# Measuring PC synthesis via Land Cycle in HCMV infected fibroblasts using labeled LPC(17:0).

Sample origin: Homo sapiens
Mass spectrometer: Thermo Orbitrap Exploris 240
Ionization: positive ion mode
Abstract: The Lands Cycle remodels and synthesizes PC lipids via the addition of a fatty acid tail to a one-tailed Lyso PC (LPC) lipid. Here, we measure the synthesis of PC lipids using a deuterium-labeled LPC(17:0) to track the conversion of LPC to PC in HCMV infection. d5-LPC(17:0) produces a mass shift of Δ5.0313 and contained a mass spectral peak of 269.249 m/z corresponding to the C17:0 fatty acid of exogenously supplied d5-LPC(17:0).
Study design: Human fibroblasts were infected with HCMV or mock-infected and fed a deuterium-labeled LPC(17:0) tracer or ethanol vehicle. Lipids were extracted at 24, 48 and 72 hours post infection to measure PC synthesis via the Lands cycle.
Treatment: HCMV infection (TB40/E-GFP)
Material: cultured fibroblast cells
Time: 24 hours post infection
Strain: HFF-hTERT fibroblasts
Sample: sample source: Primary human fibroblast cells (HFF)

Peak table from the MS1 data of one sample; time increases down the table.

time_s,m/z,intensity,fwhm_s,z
1176,258.2701,8.3e4,26,-
1193,209.1172,6.4e5,10,-
1195,962.9084,6.0e4,42,-
1195,507.3655,9.2e4,255,-
1196,209.1172,6.6e5,15,-
1198,542.4261,1.7e5,596,-
1199,564.4313,2.3e5,572,-
1200,440.3581,1.3e5,378,-
1206,551.3562,8.5e4,62,-
1206,968.8626,6.2e4,21,-
1212,209.1172,6.2e5,6,-
1213,904.8300,6.3e4,9,-
1215,409.1621,1.6e5,418,-
1222,878.8167,6.1e4,46,-
1224,484.2751,7.5e4,43,-
1224,401.1845,6.5e4,58,-
1232,474.0711,1.6e5,221,-
1232,209.1172,6.8e5,45,-
1239,258.2701,7.9e4,67,-
1241,357.3183,9.1e4,95,-
1250,988.9231,5.8e4,58,-
1251,513.8425,1.3e5,82,-
1252,675.5528,1.2e5,560,-
1258,285.1539,6.0e4,157,-
1259,516.3318,1.0e5,373,-
1261,878.8157,6.1e4,16,-
1262,658.4099,6.1e4,6,-
1262,579.2715,5.7e4,44,-
1270,966.8473,5.7e4,21,-
1276,464.3733,1.2e5,441,-
1283,209.1172,7.0e5,36,-
1283,484.2752,7.5e4,72,-
1283,258.2701,8.7e4,21,-
1288,258.2700,6.6e4,4,-
1288,521.7724,6.0e4,80,-
1289,363.1566,1.6e5,561,-
1289,470.3687,7.2e4,50,-
1293,335.2791,8.0e4,336,-
1298,209.1171,6.0e5,7,-
1301,258.2701,7.8e4,22,-
1306,209.1172,6.7e5,9,-
1306,630.4783,1.6e5,409,-
1307,704.5150,1.0e5,139,1
1307,209.2012,9.4e4,44,-
1307,445.2697,8.2e4,7,-
1307,718.5306,8.0e4,16,1
1307,505.3273,5.9e4,6,-
1307,690.4994,5.9e4,26,-
1307,748.5410,5.7e4,13,-
1309,876.5303,7.2e4,5,1
1309,476.3065,5.8e4,5,-
1310,520.3330,1.3e5,5,-
1310,446.2901,8.0e4,11,1
1311,750.5579,2.1e5,9,1
1311,445.2333,2.0e5,7,1
1311,616.4627,1.9e5,607,-
1311,295.9565,1.7e5,9,-
1311,564.3589,1.5e5,5,-
1311,674.5043,1.4e5,345,-
1311,608.3853,1.4e5,5,1
1311,878.8169,1.1e5,5,-
1311,962.9096,1.1e5,3,1
1311,585.4838,1.1e5,7,-
1311,435.3216,1.0e5,25,-
1311,613.5148,9.6e4,8,-
1311,602.4472,9.6e4,129,-
1311,904.8319,9.5e4,21,1
1311,310.0085,8.8e4,25,-
1311,646.4733,7.7e4,42,-
1311,641.5460,7.0e4,6,-
1311,741.6792,6.7e4,10,-
1311,920.5561,6.5e4,5,-
1311,639.3977,6.3e4,3,-
1311,906.8470,5.7e4,14,-
1311,760.5845,4.2e5,3,-
1311,579.4022,2.1e5,18,-
1311,607.4336,1.7e5,16,1
1311,635.4648,1.1e5,21,1
1311,587.3665,9.3e4,5,2
1311,565.3533,8.6e4,6,2
1311,652.4114,7.4e4,6,-
1311,906.7589,6.3e4,7,-
1312,551.3709,1.2e5,15,-
1312,397.1412,1.1e5,330,-
1312,439.1883,9.9e4,18,-
1312,609.3794,8.0e4,8,2
1313,505.1988,9.0e4,24,1
1314,488.8723,6.2e4,12,-
1314,580.4057,6.2e4,16,-
1315,306.2766,1.5e5,532,-
1315,429.2403,1.3e5,19,-
1315,425.1362,5.9e4,34,-
1315,692.8347,7.7e4,12,-
1316,498.9014,2.2e5,12,-
1316,702.8634,1.8e5,10,1
1316,362.9264,1.0e5,14,-
1316,497.3818,8.0e4,12,-
1316,760.8218,6.7e4,12,-
1316,447.9041,6.5e4,12,-
1317,226.9515,3.3e5,13,-
1317,430.9139,3.3e5,12,1
1317,634.8762,1.4e5,11,1
1317,624.8474,6.1e4,10,-
1317,556.8598,5.5e4,12,-
1317,608.8770,5.5e4,13,-
1318,278.2453,2.3e5,561,1
1318,770.8506,1.5e5,9,-
1318,838.8375,1.1e5,9,1
1319,566.8888,2.0e5,10,-
1319,420.8851,6.5e4,16,-
1320,379.1307,1.8e5,21,-
1372,513.8429,8.0e4,3,-
1412,288.9219,1.3e5,44,-
1413,214.9176,7.7e4,74,-
1417,350.8924,7.3e4,80,-
1418,209.1172,1.0e5,38,-
1418,285.2981,6.6e4,4,-
1422,282.9049,7.1e4,87,-
1425,288.9219,1.3e5,139,-
1442,209.1171,6.7e4,16,-
1481,235.1692,1.4e5,124,-
1486,209.1172,8.0e4,65,-
1559,235.1692,1.4e5,48,-
1588,274.2740,1.6e5,13,1
1588,484.2691,2.6e5,84,1
1589,464.2642,8.2e4,25,-
1589,419.2427,6.8e4,37,-
1590,490.2279,7.9e4,12,-
1590,295.1902,6.6e4,11,1
1591,209.1172,2.9e5,76,-
1593,223.0636,5.8e4,19,-
1593,309.2059,7.0e4,14,-
1593,448.2692,6.3e4,27,1
1594,358.2012,6.0e5,87,1
1594,221.1172,1.2e5,26,-
1594,720.4099,8.8e4,9,1
1594,302.3052,7.0e4,16,-
1594,646.4732,6.6e4,13,-
1594,602.4472,5.5e4,16,-
1595,660.4888,1.3e5,16,-
1595,327.0779,5.6e4,22,-
1596,418.2587,3.6e5,30,1
1596,423.2141,2.8e5,81,1
1596,453.2246,8.3e4,17,1
1596,558.4208,7.7e4,16,1
1597,478.3162,3.6e5,20,1
1597,466.2587,2.3e5,20,1
1597,330.3365,6.5e4,14,-
1597,704.5147,6.5e4,14,1
1597,514.3947,6.3e4,14,-
1597,848.5138,5.8e4,8,1
1597,529.4138,5.5e4,13,-
1597,936.5661,5.5e4,12,-
1598,526.3161,2.0e5,17,1
1598,483.2715,1.9e5,38,-
1598,399.2506,1.2e5,18,1
1598,277.1797,1.0e5,26,-
1598,531.2715,9.7e4,15,-
1598,550.3525,8.1e4,16,1
1598,718.5304,5.9e4,12,-
1598,572.4366,1.8e5,16,1
1598,616.4627,1.6e5,14,1
1598,484.3842,1.2e5,20,-
1598,502.3526,1.1e5,17,-
1598,562.4099,9.5e4,8,1
1598,371.1626,7.6e4,12,-
1598,644.4939,7.4e4,17,-
1598,414.2638,7.2e4,17,1
1598,760.4621,6.7e4,11,1
1598,587.4556,6.3e4,12,-
1598,299.0616,5.9e4,30,-
1598,804.4882,5.8e4,13,1
1599,528.4104,1.7e5,18,-
1599,251.1641,8.9e4,53,-
1599,631.4816,6.1e4,12,-
1600,471.2140,1.6e5,13,1
1600,543.4295,6.7e4,12,-
1601,674.5042,1.1e5,16,1
1601,574.3160,8.0e4,15,-
1602,630.4783,1.5e5,16,-
1602,440.3581,9.1e4,15,-
1602,908.5500,6.8e4,11,-
1602,385.1784,5.8e4,7,-
1602,586.4522,1.9e5,17,-
1602,642.3422,1.3e5,12,1
1602,702.3993,1.2e5,12,1
1602,396.3319,6.5e4,24,-
1603,542.4261,1.7e5,19,-
1603,454.3736,1.1e5,15,1
1603,707.3545,6.1e4,12,-
1603,335.2791,6.0e4,12,-
1604,600.4679,8.2e4,13,-
1604,512.4154,7.8e4,14,-
1604,762.4567,7.4e4,12,1
1604,228.2322,6.3e4,21,-
1604,767.4118,6.0e4,14,-
1605,498.3999,1.4e5,17,1
1605,258.2700,9.9e4,7,-
1605,504.3530,8.6e4,9,-
1605,410.3476,8.1e4,16,1
